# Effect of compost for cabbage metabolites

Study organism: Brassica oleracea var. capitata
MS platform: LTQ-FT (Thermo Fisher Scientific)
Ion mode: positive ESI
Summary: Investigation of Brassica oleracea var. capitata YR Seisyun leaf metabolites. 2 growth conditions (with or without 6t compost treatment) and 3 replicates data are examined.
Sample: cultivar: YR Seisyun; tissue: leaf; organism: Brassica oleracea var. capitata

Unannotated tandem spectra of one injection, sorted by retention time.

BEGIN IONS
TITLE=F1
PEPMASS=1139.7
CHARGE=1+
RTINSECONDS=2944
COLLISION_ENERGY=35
1010.5 41
1081.6 999
1121.6 412
END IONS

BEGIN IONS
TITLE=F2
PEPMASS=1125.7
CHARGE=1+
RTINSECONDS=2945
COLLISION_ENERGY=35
995.7 66
996.6 69
1039.6 57
1066.0 169
1066.7 989
1067.6 999
1106.7 237
1107.7 287
END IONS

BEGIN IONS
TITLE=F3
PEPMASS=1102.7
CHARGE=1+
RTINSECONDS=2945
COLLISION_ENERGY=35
339.2 101
485.2 338
486.2 341
487.3 48
504.3 86
607.3 85
608.3 75
647.3 335
648.3 303
665.2 999
666.4 793
746.4 55
891.5 97
892.4 92
893.3 64
971.5 70
989.5 55
1043.4 79
1044.5 229
1074.4 77
1083.6 152
1084.7 576
END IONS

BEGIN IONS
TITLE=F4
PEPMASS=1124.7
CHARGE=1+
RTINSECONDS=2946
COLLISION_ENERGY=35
994.6 60
995.6 86
1065.6 781
1066.7 999
1096.8 44
1105.7 175
1106.6 269
END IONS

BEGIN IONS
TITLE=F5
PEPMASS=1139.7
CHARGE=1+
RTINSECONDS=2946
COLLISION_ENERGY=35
1010.6 46
1081.6 999
1121.6 374
END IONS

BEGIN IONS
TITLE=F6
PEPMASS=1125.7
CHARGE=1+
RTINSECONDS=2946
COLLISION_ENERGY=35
995.4 74
996.6 67
1038.7 40
1066.6 999
1067.6 941
1096.7 41
1106.6 209
1107.8 242
END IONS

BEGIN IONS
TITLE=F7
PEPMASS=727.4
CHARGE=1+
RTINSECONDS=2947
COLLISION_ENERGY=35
325.4 281
378.2 537
449.3 243
497.3 248
499.2 304
527.3 367
536.8 288
540.6 225
546.6 292
579.7 243
597.5 389
599.4 280
610.4 266
614.6 999
615.5 464
628.4 424
629.1 782
641.7 327
656.1 232
681.5 320
698.9 390
709.1 940
END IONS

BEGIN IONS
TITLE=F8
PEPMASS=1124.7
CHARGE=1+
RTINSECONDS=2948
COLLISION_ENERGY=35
994.7 70
995.7 69
1038.7 42
1065.7 999
1066.7 879
1105.7 232
1106.7 238
END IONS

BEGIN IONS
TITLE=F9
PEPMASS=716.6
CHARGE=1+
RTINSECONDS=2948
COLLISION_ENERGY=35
268.8 131
296.9 106
370.9 80
429.0 183
438.5 102
444.9 162
466.4 113
473.6 106
487.1 109
503.6 126
519.9 116
536.3 213
554.4 528
575.3 999
577.4 136
590.5 94
594.3 112
604.3 82
618.5 170
675.6 105
688.3 113
698.3 114
END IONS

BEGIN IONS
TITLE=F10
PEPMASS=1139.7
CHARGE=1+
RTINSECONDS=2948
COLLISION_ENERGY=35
1010.6 42
1081.6 999
1121.6 407
END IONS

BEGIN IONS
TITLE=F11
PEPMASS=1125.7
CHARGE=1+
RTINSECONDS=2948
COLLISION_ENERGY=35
995.7 50
996.6 69
1066.6 782
1067.6 999
1106.7 149
1107.6 261
END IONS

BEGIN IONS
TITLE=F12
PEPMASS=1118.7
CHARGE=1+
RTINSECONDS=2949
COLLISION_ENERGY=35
488.5 284
506.5 130
558.6 122
642.4 188
654.1 340
681.5 100
782.4 115
895.6 115
910.8 283
913.4 216
936.0 140
961.6 120
962.6 507
973.4 186
1004.5 107
1008.7 999
1027.7 106
1047.4 362
1061.0 225
1075.7 183
1089.4 122
1091.8 880
END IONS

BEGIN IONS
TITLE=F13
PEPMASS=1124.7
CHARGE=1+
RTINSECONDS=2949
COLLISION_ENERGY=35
994.6 60
995.6 66
1065.7 763
1066.7 999
1105.7 182
1106.7 265
END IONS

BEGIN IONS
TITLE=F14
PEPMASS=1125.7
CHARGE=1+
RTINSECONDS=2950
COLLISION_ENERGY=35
995.7 76
1066.6 999
1067.6 515
1096.7 40
1106.7 229
1107.7 135
END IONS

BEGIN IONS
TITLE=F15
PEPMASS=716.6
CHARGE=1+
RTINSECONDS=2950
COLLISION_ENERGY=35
211.1 67
281.0 71
297.4 46
341.0 111
355.1 55
371.1 93
413.1 62
429.2 57
438.4 78
463.3 50
472.2 49
478.6 73
492.3 215
503.2 107
519.8 49
554.6 361
575.4 999
590.5 74
593.3 65
604.6 69
618.5 240
680.7 64
END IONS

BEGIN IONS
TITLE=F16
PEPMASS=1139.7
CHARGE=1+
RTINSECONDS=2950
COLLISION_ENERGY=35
1081.5 999
1121.6 372
END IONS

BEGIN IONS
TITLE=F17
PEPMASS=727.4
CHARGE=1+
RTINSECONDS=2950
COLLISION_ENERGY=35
293.4 155
414.3 136
425.5 173
441.4 242
515.5 179
516.3 212
517.5 124
546.5 120
585.6 440
597.5 999
598.1 431
610.4 411
613.6 190
614.6 135
615.5 508
627.8 347
629.7 203
632.6 148
681.5 340
683.4 270
708.3 689
709.5 321
END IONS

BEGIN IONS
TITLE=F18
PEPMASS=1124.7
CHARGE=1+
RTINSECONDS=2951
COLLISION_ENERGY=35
994.6 76
995.7 64
1065.7 999
1066.6 874
1105.7 213
1106.7 222
END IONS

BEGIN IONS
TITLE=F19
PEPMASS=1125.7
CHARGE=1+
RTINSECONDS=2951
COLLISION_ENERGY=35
995.6 75
996.7 51
1066.6 999
1067.7 797
1106.7 221
1107.7 205
END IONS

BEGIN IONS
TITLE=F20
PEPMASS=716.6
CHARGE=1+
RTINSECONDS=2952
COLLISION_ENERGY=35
341.0 176
348.4 111
363.5 139
371.2 99
378.5 107
429.2 453
503.0 86
533.5 82
536.2 156
554.6 981
555.5 142
564.5 89
572.6 84
575.2 999
604.5 329
618.4 350
656.7 122
666.4 102
685.0 211
697.2 164
698.4 430
699.3 161
END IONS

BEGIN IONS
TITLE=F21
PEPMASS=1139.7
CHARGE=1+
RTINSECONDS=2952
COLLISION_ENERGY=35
1081.6 999
1121.6 340
END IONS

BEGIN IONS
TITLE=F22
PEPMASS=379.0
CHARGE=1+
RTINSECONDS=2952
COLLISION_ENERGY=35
310.0 363
311.0 999
END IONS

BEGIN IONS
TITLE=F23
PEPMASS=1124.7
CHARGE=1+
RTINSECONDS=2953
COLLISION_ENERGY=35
994.6 68
995.7 58
1065.7 999
1066.6 920
1105.6 218
1106.6 243
END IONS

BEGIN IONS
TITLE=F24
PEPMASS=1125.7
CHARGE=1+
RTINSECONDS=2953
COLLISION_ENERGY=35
995.6 62
1066.6 999
1067.6 633
1096.6 43
1106.7 236
1107.7 167
END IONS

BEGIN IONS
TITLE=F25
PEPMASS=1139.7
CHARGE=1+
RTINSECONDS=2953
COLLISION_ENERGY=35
1010.6 44
1081.6 999
1121.6 398
END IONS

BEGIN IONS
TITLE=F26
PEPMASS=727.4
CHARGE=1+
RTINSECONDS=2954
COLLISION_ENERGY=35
273.0 158
327.1 170
393.3 143
401.1 272
424.5 153
448.7 143
541.4 146
597.8 319
600.3 155
602.7 148
611.7 313
613.7 171
614.6 362
615.4 530
628.2 490
629.4 431
638.4 241
641.5 160
658.5 210
681.5 310
708.5 999
709.3 255
END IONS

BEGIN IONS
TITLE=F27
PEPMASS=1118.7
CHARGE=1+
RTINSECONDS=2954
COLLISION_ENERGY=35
469.6 210
626.5 370
638.4 289
718.6 258
722.6 265
732.6 181
775.9 221
876.5 624
890.7 306
896.6 236
912.5 503
960.0 341
963.0 220
990.5 264
1008.6 384
1046.5 269
1060.9 167
1089.8 387
1090.5 827
1091.6 999
1100.5 641
1101.5 566
END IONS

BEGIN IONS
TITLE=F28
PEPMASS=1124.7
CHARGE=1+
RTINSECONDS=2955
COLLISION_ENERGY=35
994.6 43
995.5 68
1065.6 685
1066.6 999
1096.7 43
1105.7 131
1106.6 286
END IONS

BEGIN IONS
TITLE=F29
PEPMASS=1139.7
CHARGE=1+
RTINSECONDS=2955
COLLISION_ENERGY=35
1081.6 999
1121.6 377
END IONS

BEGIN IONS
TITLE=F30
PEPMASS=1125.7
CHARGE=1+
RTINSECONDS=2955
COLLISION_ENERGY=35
995.5 71
996.7 70
1066.2 208
1066.9 999
1067.7 807
1106.7 240
1107.7 252
END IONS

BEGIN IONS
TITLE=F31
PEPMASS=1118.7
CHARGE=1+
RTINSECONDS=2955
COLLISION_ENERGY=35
572.0 129
672.6 94
700.8 130
747.1 132
852.0 176
880.2 94
910.5 137
914.8 96
930.7 364
962.8 284
967.3 165
984.5 190
985.8 108
1005.7 152
1006.7 100
1008.6 449
1013.6 136
1021.1 156
1031.6 118
1076.6 116
1090.9 520
1091.8 999
END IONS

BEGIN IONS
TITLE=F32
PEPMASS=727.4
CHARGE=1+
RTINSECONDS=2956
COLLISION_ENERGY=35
259.4 235
266.4 193
365.1 175
437.0 177
450.4 148
453.5 329
463.6 198
473.2 139
489.2 143
493.8 130
499.3 185
610.1 329
614.5 713
615.3 635
628.0 205
629.4 154
655.6 376
667.6 199
681.7 532
683.4 213
707.9 999
709.3 866
END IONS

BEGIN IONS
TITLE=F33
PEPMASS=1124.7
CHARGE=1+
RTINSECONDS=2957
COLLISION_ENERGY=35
994.6 65
995.6 71
1065.7 999
1066.6 829
1105.7 218
1106.6 216
END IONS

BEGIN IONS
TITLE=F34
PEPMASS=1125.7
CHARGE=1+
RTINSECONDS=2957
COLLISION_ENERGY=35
995.7 65
996.7 43
1066.6 999
1067.6 575
1106.6 228
1107.7 144
END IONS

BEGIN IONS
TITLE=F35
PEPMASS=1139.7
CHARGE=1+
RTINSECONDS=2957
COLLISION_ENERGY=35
1010.6 48
1081.6 999
1121.6 366
END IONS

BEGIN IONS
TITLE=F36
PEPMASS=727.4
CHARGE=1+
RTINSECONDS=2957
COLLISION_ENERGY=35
275.3 713
297.2 364
308.1 660
385.4 366
463.2 200
473.3 340
475.1 207
485.4 539
493.2 327
585.8 386
597.5 227
609.3 410
614.5 999
624.2 230
628.8 887
629.6 494
655.6 474
669.4 674
681.7 833
691.6 246
695.6 246
709.9 408
END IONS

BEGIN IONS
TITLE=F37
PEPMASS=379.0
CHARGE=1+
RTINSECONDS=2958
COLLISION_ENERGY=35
310.1 391
311.0 999
END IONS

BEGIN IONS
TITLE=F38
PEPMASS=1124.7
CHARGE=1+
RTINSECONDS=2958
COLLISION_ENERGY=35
994.6 48
995.7 71
1038.6 49
1065.7 613
1066.7 999
1096.6 44
1105.9 179
1106.7 225
END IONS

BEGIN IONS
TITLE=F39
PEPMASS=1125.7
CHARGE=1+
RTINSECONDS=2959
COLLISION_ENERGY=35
995.6 63
996.6 69
1039.6 43
1066.6 863
1067.6 999
1106.8 199
1107.7 233
END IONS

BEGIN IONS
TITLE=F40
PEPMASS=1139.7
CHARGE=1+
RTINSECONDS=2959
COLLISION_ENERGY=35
1010.5 44
1081.6 999
1121.6 404
END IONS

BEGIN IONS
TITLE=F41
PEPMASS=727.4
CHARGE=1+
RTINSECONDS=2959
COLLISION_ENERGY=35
278.9 138
325.4 160
344.2 187
359.4 367
467.4 218
504.9 156
528.4 188
585.6 337
598.5 177
602.4 187
609.3 143
614.4 189
628.5 723
629.6 426
631.6 142
641.4 197
656.2 209
667.3 164
680.7 145
681.6 999
690.9 244
709.5 747
END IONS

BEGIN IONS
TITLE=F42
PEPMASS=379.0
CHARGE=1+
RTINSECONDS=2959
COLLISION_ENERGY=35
310.1 400
311.0 999
END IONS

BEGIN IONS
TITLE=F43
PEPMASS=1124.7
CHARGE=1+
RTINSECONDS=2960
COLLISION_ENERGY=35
995.6 62
1065.7 480
1066.6 999
1105.8 123
1106.7 221
END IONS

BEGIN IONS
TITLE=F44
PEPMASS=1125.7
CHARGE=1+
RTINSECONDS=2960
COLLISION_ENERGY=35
995.7 75
1066.1 178
1066.7 999
1067.7 539
1106.7 272
1107.7 141
END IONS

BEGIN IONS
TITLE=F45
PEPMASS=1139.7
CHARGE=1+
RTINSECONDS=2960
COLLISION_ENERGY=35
1010.5 41
1081.6 999
1121.6 381
END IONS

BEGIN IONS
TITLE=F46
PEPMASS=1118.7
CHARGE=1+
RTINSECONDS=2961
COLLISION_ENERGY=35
601.6 207
602.7 292
718.4 308
722.8 645
762.7 248
816.5 223
828.6 360
877.3 674
910.3 438
928.3 467
944.7 442
956.8 445
959.0 367
960.5 192
962.8 498
1005.6 336
1008.3 647
1009.0 220
1044.9 206
1075.9 950
1090.3 250
1091.6 999
END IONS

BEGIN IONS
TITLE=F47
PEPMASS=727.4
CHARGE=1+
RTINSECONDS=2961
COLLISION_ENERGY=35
309.2 139
361.4 166
390.2 166
416.3 151
476.4 209
515.9 217
545.7 225
554.9 420
574.3 147
585.6 392
597.5 448
614.4 377
628.4 605
629.7 790
639.5 320
641.4 509
642.7 174
652.5 225
659.7 209
681.9 375
708.4 248
709.2 999
END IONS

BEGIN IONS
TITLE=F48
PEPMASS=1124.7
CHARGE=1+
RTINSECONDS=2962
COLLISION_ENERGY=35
994.7 59
995.7 79
1065.7 794
1066.7 999
1105.8 214
1106.7 219
END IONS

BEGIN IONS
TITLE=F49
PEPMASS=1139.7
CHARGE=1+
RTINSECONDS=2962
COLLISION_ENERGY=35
1081.6 999
1121.6 386
END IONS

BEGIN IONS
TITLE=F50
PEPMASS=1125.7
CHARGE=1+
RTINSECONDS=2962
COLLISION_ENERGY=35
995.6 72
1066.6 999
1067.6 581
1106.7 218
1107.8 154
END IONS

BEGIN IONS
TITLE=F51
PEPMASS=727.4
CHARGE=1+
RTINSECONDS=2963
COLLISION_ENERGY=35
357.4 157
367.3 85
449.3 101
451.5 119
473.1 130
480.1 90
489.3 99
515.4 86
531.6 121
548.8 103
583.4 100
584.8 133
596.4 119
597.6 357
609.1 135
615.0 477
615.7 450
629.0 999
658.3 258
681.7 390
708.3 312
709.8 315
END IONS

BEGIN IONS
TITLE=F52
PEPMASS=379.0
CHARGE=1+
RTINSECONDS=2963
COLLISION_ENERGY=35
310.0 365
311.0 999
END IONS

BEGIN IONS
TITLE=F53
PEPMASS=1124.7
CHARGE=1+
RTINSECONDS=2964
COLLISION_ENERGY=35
994.6 51
995.7 78
1038.7 49
1065.7 645
1066.6 999
1105.6 152
1106.6 255
END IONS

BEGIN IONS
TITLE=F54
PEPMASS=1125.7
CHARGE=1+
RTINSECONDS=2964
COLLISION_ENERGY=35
995.7 73
1066.0 160
1066.7 999
1067.7 548
1106.6 254
1107.7 153
END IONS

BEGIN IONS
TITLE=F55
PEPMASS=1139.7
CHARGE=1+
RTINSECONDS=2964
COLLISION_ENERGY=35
1081.6 999
1121.6 374
END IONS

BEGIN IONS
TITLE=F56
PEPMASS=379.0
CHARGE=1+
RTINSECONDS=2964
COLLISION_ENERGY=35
309.9 290
311.0 999
END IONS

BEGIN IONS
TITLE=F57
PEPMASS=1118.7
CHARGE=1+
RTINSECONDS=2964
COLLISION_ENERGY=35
461.2 170
651.6 107
715.6 139
863.4 131
877.3 283
895.4 140
910.6 117
960.4 86
962.7 162
981.2 111
988.7 156
1005.3 142
1008.6 378
1013.3 95
1021.7 255
1032.7 83
1033.7 88
1061.8 77
1074.7 120
1089.4 95
1090.7 99
1091.9 999
END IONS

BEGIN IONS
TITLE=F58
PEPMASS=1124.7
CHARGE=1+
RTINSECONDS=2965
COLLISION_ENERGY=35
994.6 56
995.7 80
1065.7 786
1066.6 999
1105.7 198
1106.7 247
END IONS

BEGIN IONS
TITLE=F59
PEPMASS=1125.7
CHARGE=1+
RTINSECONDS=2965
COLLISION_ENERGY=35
995.6 75
996.7 53
1038.6 43
1066.0 145
1066.7 999
1067.6 738
1106.6 240
1107.7 188
END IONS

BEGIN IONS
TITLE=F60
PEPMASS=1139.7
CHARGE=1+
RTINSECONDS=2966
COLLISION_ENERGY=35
1081.6 999
1121.6 372
END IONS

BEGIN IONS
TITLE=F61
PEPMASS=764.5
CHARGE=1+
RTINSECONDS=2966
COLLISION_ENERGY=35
335.3 57
487.5 77
493.6 61
511.5 87
567.4 197
585.0 162
585.7 999
622.4 297
623.3 98
634.7 155
651.7 266
652.5 422
666.6 170
681.2 58
711.8 61
723.6 69
728.7 133
731.7 75
732.3 119
733.3 66
745.2 139
746.4 86
END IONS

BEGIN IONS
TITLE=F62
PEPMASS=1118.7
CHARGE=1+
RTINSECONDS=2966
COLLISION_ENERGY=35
592.5 110
602.4 156
604.4 91
690.4 92
749.7 96
753.6 121
768.4 126
781.5 170
833.7 182
877.7 170
910.4 241
947.2 284
962.6 153
972.2 116
1008.7 479
1060.6 103
1072.6 91
1075.7 414
1089.8 307
1091.1 316
1091.7 999
1101.7 158
END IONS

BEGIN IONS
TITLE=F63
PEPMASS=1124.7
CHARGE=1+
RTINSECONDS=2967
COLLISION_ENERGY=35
994.6 73
995.6 51
1065.7 999
1066.7 852
1105.7 220
1106.7 225
END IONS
